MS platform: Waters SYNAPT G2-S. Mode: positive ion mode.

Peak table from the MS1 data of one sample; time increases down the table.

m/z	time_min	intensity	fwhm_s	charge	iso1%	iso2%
445.109	1.47	4.0e2	16	-	-	-
292.062	1.47	3.7e2	8	-	-	-
255.118	1.47	3.7e2	9	-	-	-
257.113	1.48	1.5e3	21	-	-	-
159.007	1.48	1.1e3	8	-	-	-
233.091	1.48	1.1e3	17	-	-	-
259.096	1.48	8.6e2	18	-	-	-
208.169	1.48	8.2e2	15	-	-	-
388.392	1.48	8.1e2	15	-	-	-
209.127	1.48	7.6e2	9	-	-	-
210.075	1.48	6.8e2	13	-	-	-
144.031	1.48	6.3e2	12	-	-	-
226.179	1.48	5.7e2	13	-	-	-
258.113	1.48	5.3e2	17	-	-	-
151.111	1.48	4.8e2	6	-	-	-
124.087	1.48	4.7e2	10	-	-	-
119.035	1.48	4.6e2	14	-	-	-
538.160	1.48	4.6e2	12	-	-	-
263.091	1.48	4.6e2	14	-	-	-
228.101	1.48	4.2e2	15	-	-	-
133.101	1.48	4.1e2	37	-	-	-
168.077	1.48	4.0e2	20	-	-	-
191.106	1.48	3.8e2	20	-	-	-
310.145	1.48	3.7e2	31	-	-	-
302.194	1.48	3.7e2	13	-	-	-
226.143	1.50	1.4e3	14	-	-	-
127.039	1.50	1.3e3	31	-	-	-
122.024	1.50	1.2e3	18	-	-	-
150.112	1.50	1.1e3	10	-	-	-
287.145	1.50	1.1e3	22	-	-	-
246.049	1.50	9.9e2	27	-	-	-
230.076	1.50	8.3e2	19	-	-	-
239.138	1.50	6.7e2	24	-	-	-
131.068	1.50	5.4e2	28	-	-	-
230.247	1.50	4.7e2	15	-	-	-
109.101	1.50	4.7e2	7	-	-	-
235.131	1.50	3.8e2	11	-	-	-
268.299	1.52	1.8e3	34	-	-	-
251.102	1.52	5.3e2	11	-	-	-
145.027	1.52	4.8e2	8	-	-	-
149.071	1.52	4.4e2	8	-	-	-
367.158	1.52	4.3e2	19	-	-	-
550.625	1.53	1.5e3	14	-	-	-
687.197	1.53	8.9e2	22	-	-	-
200.164	1.53	4.8e2	15	-	-	-
128.070	1.53	4.5e2	20	-	-	-
175.149	1.53	4.5e2	22	-	-	-
134.026	1.53	4.1e2	26	-	-	-
242.137	1.53	3.9e2	16	-	-	-
541.091	1.53	3.8e2	11	-	-	-
281.051	1.53	3.7e2	7	-	-	-
834.233	1.55	1.1e3	14	-	-	-
190.085	1.55	8.8e2	11	-	-	-
133.043	1.55	8.1e2	7	-	-	-
143.082	1.55	6.8e2	12	-	-	-
156.102	1.55	6.2e2	13	-	-	-
200.127	1.55	5.3e2	14	-	-	-
270.165	1.55	3.9e2	12	-	-	-
706.124	1.55	3.7e2	8	-	-	-
761.216	1.57	9.4e2	13	-	-	-
142.063	1.57	6.1e2	8	-	-	-
344.151	1.57	5.6e2	18	-	-	-
537.166	1.57	4.7e2	16	-	-	-
362.368	1.59	1.9e3	26	1	12	-
244.117	1.59	1.3e3	12	-	-	-
281.048	1.59	4.3e2	8	-	-	-
269.302	1.59	4.1e2	24	-	-	-
125.025	1.59	4.0e2	6	-	-	-
135.080	1.59	3.8e2	13	-	-	-
268.002	1.60	7.4e2	12	-	-	-
170.117	1.60	7.2e2	8	-	-	-
326.377	1.60	5.5e2	25	-	-	-
188.128	1.60	4.3e2	16	-	-	-
243.101	1.60	4.2e2	13	-	-	-
142.035	1.60	4.0e2	60	-	-	-
836.232	1.60	3.7e2	14	-	-	-
124.024	1.62	1.3e3	29	-	-	-
210.184	1.62	1.1e3	5	-	-	-
551.629	1.62	7.4e2	27	-	-	-
221.039	1.65	3.8e2	14	-	-	-
293.030	1.68	4.0e2	19	-	-	-
122.047	1.70	5.9e2	23	-	-	-
208.064	1.70	4.4e2	17	-	-	-
249.106	1.70	3.9e2	11	-	-	-
686.200	1.72	1.7e3	9	-	-	-
289.045	1.73	1.0e3	31	-	-	-
106.028	1.73	6.2e2	23	-	-	-
152.065	1.73	4.5e2	13	-	-	-
536.163	1.75	1.1e3	67	-	-	-
190.107	1.75	6.4e2	7	-	-	-
116.071	1.75	4.5e2	20	-	-	-
296.062	1.75	4.5e2	17	-	-	-
121.101	1.75	3.7e2	8	-	-	-
237.018	1.75	3.7e2	12	-	-	-
136.048	1.77	1.6e3	29	-	-	-
184.133	1.77	8.0e2	7	-	-	-
293.027	1.77	3.9e2	37	-	-	-
197.058	1.77	3.9e2	27	-	-	-
169.133	1.79	9.1e2	7	-	-	-
331.070	1.79	3.7e2	18	-	-	-
152.106	1.84	1.2e3	14	-	-	-
154.061	1.84	4.1e2	35	-	-	-
178.134	1.85	6.9e2	6	-	-	-
180.150	1.85	6.1e2	6	-	-	-
224.028	1.85	5.4e2	8	-	-	-
142.068	1.85	4.6e2	11	-	-	-
248.062	1.85	4.5e2	9	-	-	-
104.107	1.92	1.7e3	24	-	-	-
152.022	1.92	1.1e3	33	-	-	-
206.045	1.92	9.0e2	8	-	-	-
151.075	1.92	4.6e2	7	-	-	-
213.124	1.92	4.3e2	25	-	-	-
196.056	1.93	1.3e3	30	-	-	-
121.065	1.93	6.4e2	8	-	-	-
212.034	1.95	1.2e3	27	-	-	-
154.097	1.95	8.7e2	7	-	-	-
834.246	1.95	7.0e2	13	1	45	-
520.336	1.97	5.6e2	8	-	-	-
255.978	1.97	3.7e2	11	-	-	-
227.124	1.99	1.8e3	20	-	-	-
115.062	1.99	7.5e2	23	-	-	-
496.336	1.99	6.4e2	8	1	24	-
148.075	2.00	4.6e2	16	-	-	-
320.094	2.00	4.1e2	5	-	-	-
128.107	2.02	1.2e3	6	-	-	-
110.096	2.02	4.5e2	5	-	-	-
613.179	2.04	6.7e2	28	1	58	-
150.054	2.05	1.3e3	13	-	-	-
190.122	2.05	7.4e2	32	-	-	-
156.083	2.05	5.4e2	12	-	-	-
251.090	2.07	1.0e3	15	-	-	-
168.076	2.07	4.0e2	11	-	-	-
154.072	2.09	1.3e3	8	-	-	-
141.102	2.09	1.3e3	13	-	-	-
150.091	2.09	9.9e2	7	-	-	-
320.096	2.09	7.4e2	15	1	26	-
374.250	2.09	6.2e2	10	-	-	-
270.094	2.09	6.0e2	11	-	-	-
371.165	2.09	5.4e2	8	-	-	-
209.094	2.09	4.9e2	19	-	-	-
780.148	2.09	4.5e2	10	-	-	-
313.031	2.09	4.5e2	22	-	-	-
159.007	2.09	4.0e2	19	-	-	-
242.138	2.09	3.9e2	7	-	-	-
336.069	2.11	1.6e3	10	-	-	-
129.102	2.11	1.4e3	5	-	-	-
280.090	2.11	1.1e3	6	-	-	-
248.063	2.11	9.6e2	10	-	-	-
296.063	2.11	6.7e2	7	-	-	-
367.157	2.11	6.2e2	20	-	-	-
252.121	2.11	5.9e2	25	-	-	-
264.038	2.11	5.8e2	11	-	-	-
309.049	2.11	5.7e2	8	-	-	-
551.629	2.11	5.4e2	38	-	-	-
350.085	2.11	4.9e2	7	-	-	-
439.171	2.11	4.5e2	22	-	-	-
203.033	2.11	4.1e2	12	-	-	-
836.239	2.11	4.1e2	9	-	-	-
105.069	2.11	4.0e2	20	-	-	-
149.107	2.11	3.8e2	10	-	-	-
423.195	2.11	3.8e2	12	-	-	-
227.138	2.12	1.3e3	9	-	-	-
118.065	2.12	1.3e3	10	-	-	-
293.074	2.12	1.0e3	12	-	-	-
138.091	2.12	1.0e3	9	-	-	-
152.057	2.12	1.0e3	38	-	-	-
167.056	2.12	8.8e2	11	-	-	-
185.070	2.12	8.7e2	21	-	-	-
151.097	2.12	8.5e2	11	-	-	-
310.164	2.12	8.3e2	15	-	-	-
301.214	2.12	8.2e2	8	-	-	-
266.136	2.12	7.6e2	6	-	-	-
283.110	2.12	6.9e2	17	-	-	-
291.083	2.12	6.0e2	17	-	-	-
271.045	2.12	5.5e2	6	-	-	-
836.229	2.12	5.3e2	15	-	-	-
126.077	2.12	5.0e2	13	-	-	-
415.100	2.12	4.9e2	13	-	-	-
209.101	2.12	4.9e2	12	-	-	-
285.049	2.12	4.8e2	8	-	-	-
133.064	2.12	4.6e2	27	-	-	-
449.101	2.12	4.5e2	5	-	-	-
180.138	2.12	4.4e2	24	-	-	-
224.128	2.12	4.3e2	26	-	-	-
423.138	2.12	4.2e2	19	-	-	-
238.105	2.14	1.3e3	16	1	23	-
162.054	2.14	9.5e2	22	-	-	-
134.060	2.14	9.2e2	7	-	-	-
297.057	2.14	8.4e2	18	1	24	-
208.096	2.14	7.2e2	24	-	-	-
216.101	2.14	6.7e2	7	-	-	-
103.054	2.14	6.6e2	6	-	-	-
186.058	2.14	6.3e2	10	-	-	-
151.086	2.14	6.2e2	24	-	-	-
399.125	2.14	5.4e2	15	-	-	-
326.072	2.14	5.2e2	8	-	-	-
329.083	2.14	5.0e2	7	-	-	-
326.037	2.14	4.9e2	15	-	-	-
218.138	2.14	4.9e2	11	-	-	-
261.096	2.14	4.7e2	10	-	-	-
